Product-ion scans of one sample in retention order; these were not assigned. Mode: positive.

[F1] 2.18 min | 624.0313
mass = 393.9695 477.9873 540.0049 558.0154 622.0284
norm. int. = 38 48 127 44 1000

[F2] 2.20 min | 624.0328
mass = 393.9718 475.9921 477.9881 540.0049 558.0144 622.0283
norm. int. = 34 36 42 123 39 1000

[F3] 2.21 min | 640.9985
mass = 335.1822 352.9411 393.9799 428.6556 436.8988 455.9764 457.0267 460.8982 462.1509 467.9708 517.0707 522.0032 524.8157 538.7260 582.0072 602.0170 603.0084 637.9705
norm. int. = 169 189 226 147 164 158 158 184 172 184 161 215 147 153 167 1000 302 158

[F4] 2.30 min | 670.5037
mass = 227.1168 288.0707 323.1729 359.2393 381.1052 412.8697 448.5191 462.8787 476.0142 498.9847 539.9941 549.3425 558.0201 568.8619 590.9842 622.0297 623.0273 624.0275
norm. int. = 127 115 134 125 115 115 123 127 121 119 174 127 180 132 125 1000 212 210

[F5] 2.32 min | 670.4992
mass = 186.9592 216.9631 256.9443 310.1757 369.9096 393.6828 434.7052 477.9691 484.7721 510.7365 514.1425 519.4949 540.0093 573.0276 622.0273 622.1212 623.0281 624.0101
norm. int. = 136 139 148 134 127 141 122 132 155 120 158 136 134 120 1000 151 169 181

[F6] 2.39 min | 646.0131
mass = 214.0764 287.9592 314.0256 336.8129 373.2664 452.7820 458.7047 459.1140 513.3079 518.0035 526.7963 548.6615 553.6329 579.0461 602.0117 603.0291 632.7845 644.0067
norm. int. = 90 76 101 79 76 74 83 80 96 82 93 141 76 115 130 89 82 1000

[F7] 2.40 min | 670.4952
mass = 138.0600 212.0979 244.1116 409.0448 422.3253 425.8253 447.9123 455.9913 480.4000 548.3073 553.4549 558.0059 562.3536 602.0237 622.0297 623.0345 624.0381 625.0413
norm. int. = 84 97 102 94 110 94 104 84 107 102 86 89 109 175 1000 261 114 88

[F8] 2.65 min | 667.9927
mass = 136.0701 331.9545 370.7906 447.1630 452.3249 457.9890 477.9937 478.3870 508.7460 528.6252 540.0063 550.9297 558.0139 571.1138 602.0214 622.0259 623.0278 640.9787
norm. int. = 39 40 42 46 43 103 39 41 43 39 117 42 63 45 44 1000 125 44

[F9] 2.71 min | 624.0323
mass = 393.9705 475.9929 477.9871 540.0052 558.0152 622.0286
norm. int. = 32 31 53 122 43 1000

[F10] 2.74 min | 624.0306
mass = 393.9694 477.9876 540.0057 558.0131 622.0281
norm. int. = 31 52 119 50 1000

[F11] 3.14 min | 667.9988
mass = 201.0884 274.9279 329.9630 338.0229 339.1216 368.7507 393.9790 431.8550 455.3477 456.0105 517.6503 540.0044 596.2501 622.0275 622.1090 623.0308 624.0187 641.5256
norm. int. = 99 85 90 79 89 82 89 92 92 146 78 90 81 1000 148 177 129 85

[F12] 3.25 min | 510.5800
mass = 110.0697 119.0479 136.0759 157.0954 157.1320 175.1154 201.0877 209.1008 245.0766 248.1140 266.1253 269.1232 287.1289 337.2031 365.1924 377.1846 417.2377 488.2728
norm. int. = 821 240 1000 292 280 308 631 373 264 264 384 271 319 314 306 249 269 500

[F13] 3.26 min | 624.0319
mass = 393.9698 477.9864 540.0043 558.0149 622.0283
norm. int. = 31 47 133 53 1000

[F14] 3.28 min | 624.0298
mass = 475.9920 477.9870 540.0046 622.0288
norm. int. = 34 49 127 1000

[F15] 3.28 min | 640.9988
mass = 187.1431 280.1774 332.9597 373.9668 406.8181 486.5354 514.2509 519.8580 524.7476 555.7846 581.9186 582.0106 583.0314 597.9525 602.0194 603.0296 623.0450 629.9543
norm. int. = 173 173 197 163 173 163 176 171 157 192 227 277 168 155 1000 173 208 173

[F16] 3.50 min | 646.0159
mass = 141.0768 185.0931 278.1091 284.1154 306.9420 347.1214 362.6764 467.0200 478.4653 509.7610 517.8995 522.3749 523.8087 525.4772 594.0800 617.5874 635.6014 644.0067
norm. int. = 100 114 114 98 112 109 114 110 144 100 102 105 102 135 107 102 114 1000

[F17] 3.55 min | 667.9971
mass = 129.1130 130.0442 269.0335 289.1595 349.9527 477.9991 489.2169 495.2042 500.9918 534.7654 537.5493 540.0109 558.0062 565.0046 622.0294 623.0363 623.1095 628.7010
norm. int. = 89 71 72 70 89 96 71 77 77 88 79 99 145 85 1000 167 77 71

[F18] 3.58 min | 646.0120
mass = 112.0549 116.0764 129.1025 147.1110 205.0333 266.1460 298.1526 333.4028 370.7445 381.1439 414.2294 424.8075 435.7057 446.1717 466.6887 546.2587 623.2335 644.0078
norm. int. = 107 97 110 94 97 112 137 109 99 100 95 105 99 94 110 104 119 1000

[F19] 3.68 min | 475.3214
mass = 110.0710 130.1046 133.0550 139.0838 169.0741 174.1344 196.0656 212.9133 226.1191 240.0954 279.1656 299.1778 312.1664 329.1395 344.7155 387.0416 423.8156 475.3235
norm. int. = 80 161 71 75 73 72 73 72 92 84 99 76 76 94 81 80 86 1000

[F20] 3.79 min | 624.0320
mass = 477.9881 540.0046 558.0147 622.0281
norm. int. = 56 120 44 1000

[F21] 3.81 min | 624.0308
mass = 475.9931 477.9869 540.0053 558.0143 622.0286 624.0307
norm. int. = 33 39 124 41 1000 32

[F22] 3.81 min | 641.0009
mass = 129.1007 136.0735 226.1221 236.9050 341.1855 369.1866 379.1728 442.2609 477.9997 537.9966 540.0151 546.2836 562.0054 562.0358 594.8015 602.0183 603.0256 637.9806
norm. int. = 288 215 238 200 279 218 203 206 215 206 474 209 232 262 276 1000 309 241

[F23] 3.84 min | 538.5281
mass = 129.1016 130.0836 130.1062 152.1380 171.0752 201.0935 215.1388 226.1174 228.1208 240.1334 244.1315 296.1151 311.2055 322.1077 330.1911 331.1175 365.3307 504.2626
norm. int. = 1000 163 216 225 227 423 252 414 163 234 254 183 205 167 229 252 167 198

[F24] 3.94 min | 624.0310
mass = 393.9709 475.9906 477.9890 540.0056 558.0139 622.0285
norm. int. = 35 33 58 119 47 1000

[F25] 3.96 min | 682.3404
mass = 129.0634 129.1003 136.0702 159.0902 170.0597 331.1648 368.6976 418.1810 467.1236 531.0262 539.9942 540.0359 567.2971 568.0795 614.8115 622.0234 623.0268 634.6564
norm. int. = 176 187 141 166 118 116 118 127 125 153 136 141 118 122 116 1000 252 123

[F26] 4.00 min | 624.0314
mass = 393.9697 475.9914 477.9870 540.0048 558.0149 622.0284
norm. int. = 31 30 41 109 45 1000

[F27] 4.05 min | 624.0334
mass = 393.9701 455.9855 475.9924 477.9900 540.0057 558.0131 622.0284
norm. int. = 34 31 31 45 120 42 1000

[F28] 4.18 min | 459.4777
mass = 110.0709 120.0797 130.0845 136.0747 147.1120 166.0636 192.1019 207.1250 225.1021 235.1166 237.1228 257.1396 267.1217 282.1140 283.1461 285.1283 400.1531 401.1635
norm. int. = 1000 640 358 897 239 327 297 555 221 560 532 221 223 316 292 292 252 277

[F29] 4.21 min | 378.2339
mass = 120.0785 129.1015 136.0754 146.0588 148.0773 158.0913 169.1339 175.1176 183.1501 184.1584 199.1814 200.1721 211.1439 217.1312 222.0896 267.1187 271.1751 292.1662
norm. int. = 201 1000 785 243 230 199 419 740 735 224 300 248 334 269 542 324 331 425

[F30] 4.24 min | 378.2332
mass = 115.0837 116.0737 121.0633 124.1134 129.1013 130.1010 136.0738 172.1141 174.0872 175.1186 176.1221 183.1492 184.1562 211.1426 217.1376 222.0923 227.1733 228.1649
norm. int. = 341 239 313 194 1000 282 649 188 202 643 218 569 198 435 389 208 224 269

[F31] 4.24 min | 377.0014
mass = 104.0545 129.1022 136.0746 169.1305 172.1147 175.1172 183.1483 211.1461 217.1382 222.0948 251.2121 267.1163 271.1796 288.2006 289.1055 292.1651 322.7832 355.1836
norm. int. = 311 457 440 366 232 457 1000 220 246 292 184 517 316 242 184 206 187 244

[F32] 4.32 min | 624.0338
mass = 477.9879 540.0039 558.0161 622.0286
norm. int. = 48 134 40 1000

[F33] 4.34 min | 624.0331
mass = 393.9684 455.9868 475.9909 477.9889 540.0056 558.0152 622.0284
norm. int. = 36 34 44 45 123 47 1000

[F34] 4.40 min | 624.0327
mass = 393.9693 475.9926 477.9894 540.0064 558.0142 622.0283
norm. int. = 31 32 45 133 46 1000

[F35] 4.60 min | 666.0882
mass = 129.1042 170.0588 171.1194 181.0993 286.1532 301.8826 333.7773 341.1477 345.1515 387.6839 401.2000 443.3536 476.0032 539.9977 558.0295 565.7427 622.0234 623.0339
norm. int. = 121 93 90 96 102 93 94 93 92 100 103 109 100 99 106 99 1000 309

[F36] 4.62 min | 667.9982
mass = 147.1107 239.1957 360.3606 370.2122 378.7428 379.8048 386.2198 387.8329 476.0045 476.8386 497.2481 510.5343 519.1912 525.4042 556.2164 622.0278 623.0292 624.0421
norm. int. = 98 124 101 102 108 104 105 99 132 104 98 95 95 96 105 1000 124 129

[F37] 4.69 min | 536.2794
mass = 104.0530 120.0797 147.1107 171.1096 177.1022 206.0991 207.1094 233.1660 248.1575 251.1203 252.1239 253.1218 279.1167 282.1448 330.1791 349.2092 446.2618 447.2577
norm. int. = 279 855 206 247 234 798 292 231 436 1000 273 287 415 282 260 324 845 300

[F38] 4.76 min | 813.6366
mass = 101.0710 105.0652 181.0599 199.0709 213.0836 216.0981 226.1162 228.1408 240.0928 256.1437 327.1302 344.1501 489.8820 605.2789 606.2704 671.2871 693.8153 809.1201
norm. int. = 281 190 271 332 244 1000 210 193 188 217 185 417 188 239 239 190 256 217

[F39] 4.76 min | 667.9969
mass = 116.0765 129.1006 159.0829 213.1341 232.1413 253.1558 343.9585 398.0739 450.2196 457.7635 457.9984 556.2729 558.0110 620.9902 622.0234 623.0342 625.2628 637.2485
norm. int. = 96 99 97 97 100 133 99 92 89 111 92 90 111 104 1000 186 101 108

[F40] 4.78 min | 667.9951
mass = 99.9894 129.0974 141.1003 152.1455 269.0927 269.1319 298.9231 323.2303 425.2344 446.2293 537.3461 537.8491 540.0108 574.4963 577.1468 602.0256 622.0255 623.0283
norm. int. = 95 154 97 98 100 107 95 95 97 98 101 97 207 107 122 130 1000 236

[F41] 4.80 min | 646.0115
mass = 92.0592 153.0625 213.0859 303.0976 319.0644 339.8110 356.7201 406.2401 433.0677 435.9385 488.0202 493.5049 499.2026 504.2409 529.7468 540.2007 572.6371 644.0059
norm. int. = 103 126 103 103 109 144 103 103 108 106 111 108 126 103 119 108 118 1000

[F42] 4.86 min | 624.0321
mass = 393.9706 477.9882 540.0040 558.0151 622.0288
norm. int. = 34 55 122 41 1000

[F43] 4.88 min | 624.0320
mass = 475.9916 477.9882 540.0044 558.0145 622.0287
norm. int. = 31 62 129 42 1000

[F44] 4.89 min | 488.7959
mass = 104.0479 129.1015 136.0749 169.1324 172.1153 175.1181 183.1491 184.1521 210.1605 211.1480 217.1347 222.0890 245.1342 256.1702 292.1607 342.2395 373.2198 391.2359
norm. int. = 215 1000 361 558 195 220 519 195 397 195 363 254 463 236 279 401 222 190

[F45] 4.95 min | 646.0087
mass = 110.0698 155.0932 187.1113 281.1677 392.1760 419.4348 445.9056 446.0401 461.8133 471.8799 484.3255 513.9125 552.2620 569.6218 598.6974 605.7989 612.8190 644.0059
norm. int. = 249 157 214 161 159 161 161 166 181 159 164 171 166 164 200 164 161 1000

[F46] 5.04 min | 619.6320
mass = 125.9928 201.1227 291.9354 329.9559 331.9545 351.9605 352.9435 373.9615 393.9708 413.9773 415.9719 455.9863 457.9771 475.9932 477.9882 540.0041 541.0059 558.0159
norm. int. = 58 80 66 57 156 79 67 81 185 95 141 205 62 244 391 1000 113 427

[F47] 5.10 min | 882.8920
mass = 231.0611 250.1175 273.0729 360.1072 388.0937 389.1046 438.1797 473.1844 501.1791 502.1747 572.2165 573.2243 574.2216 643.2509 696.2747 756.3383 811.3067 856.4225
norm. int. = 321 249 190 175 814 345 366 286 311 187 1000 232 225 348 187 223 292 179

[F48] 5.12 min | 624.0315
mass = 477.9896 540.0051 558.0152 622.0280
norm. int. = 37 124 52 1000

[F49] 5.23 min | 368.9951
mass = 118.9286 150.0661 184.9471 214.8753 237.9080 246.0843 247.9337 249.9678 254.0624 270.0700 271.9339 280.9778 285.9907 311.9382 319.0008 327.0813 339.2122 354.0081
norm. int. = 738 654 654 598 617 598 916 607 607 607 935 626 607 1000 589 682 664 701

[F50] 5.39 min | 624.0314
mass = 393.9688 477.9897 540.0038 558.0151 622.0280 624.0283
norm. int. = 30 51 107 36 1000 30

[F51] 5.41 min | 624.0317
mass = 393.9692 475.9933 477.9897 540.0053 558.0161 622.0285
norm. int. = 35 36 49 116 42 1000

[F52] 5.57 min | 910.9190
mass = 129.1004 136.0760 172.0614 250.1174 256.1703 259.0943 286.1454 301.0994 302.1202 402.1587 430.1431 528.2596 543.2292 544.2139 614.2587 685.2982 686.2939 811.3147
norm. int. = 511 292 341 339 266 506 289 541 285 257 1000 266 630 257 831 492 313 336

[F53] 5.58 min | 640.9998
mass = 110.0696 129.0997 136.0772 310.9836 313.6628 325.1906 354.8509 400.8312 402.4945 408.2003 491.7516 495.5589 582.0018 601.1398 602.0219 616.8857 622.0248 633.6314
norm. int. = 409 495 436 309 304 386 295 304 327 309 336 350 309 304 1000 318 323 332

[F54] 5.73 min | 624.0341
mass = 393.9716 455.9863 475.9932 477.9904 540.0057 558.0172 622.0287
norm. int. = 32 34 37 53 143 49 1000

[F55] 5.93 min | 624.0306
mass = 393.9697 455.9861 475.9941 477.9886 540.0045 558.0160 622.0284
norm. int. = 32 42 32 54 140 43 1000

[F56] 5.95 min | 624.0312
mass = 475.9909 477.9886 540.0050 558.0136 622.0286
norm. int. = 31 56 126 44 1000

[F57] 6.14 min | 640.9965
mass = 133.0804 159.0881 186.1252 239.1528 248.9775 267.1083 288.0542 405.9077 466.3454 514.1837 542.0115 562.0309 566.9322 570.3730 573.8481 592.8781 597.3156 602.0129
norm. int. = 274 409 262 262 274 369 262 274 282 298 333 274 286 266 310 278 270 1000

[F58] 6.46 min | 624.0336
mass = 477.9897 540.0039 558.0159 622.0292
norm. int. = 50 128 47 1000

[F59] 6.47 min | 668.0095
mass = 93.0473 118.0598 129.0996 136.0756 206.9359 210.0827 292.1624 319.1927 351.3431 447.5001 488.2626 520.4621 563.2372 603.2792 622.0265 623.0197 623.0664 665.3757
norm. int. = 88 87 199 95 100 96 90 88 90 95 90 104 90 88 1000 283 176 94

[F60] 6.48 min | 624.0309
mass = 393.9694 477.9886 540.0051 558.0165 622.0287
norm. int. = 32 54 125 51 1000

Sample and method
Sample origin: Homo sapiens
Instrument: maXis
Material: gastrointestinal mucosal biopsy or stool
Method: aqueous extract, maXis
Study: Human dataset
Tags: Human, Gastrointestinal tract
Repository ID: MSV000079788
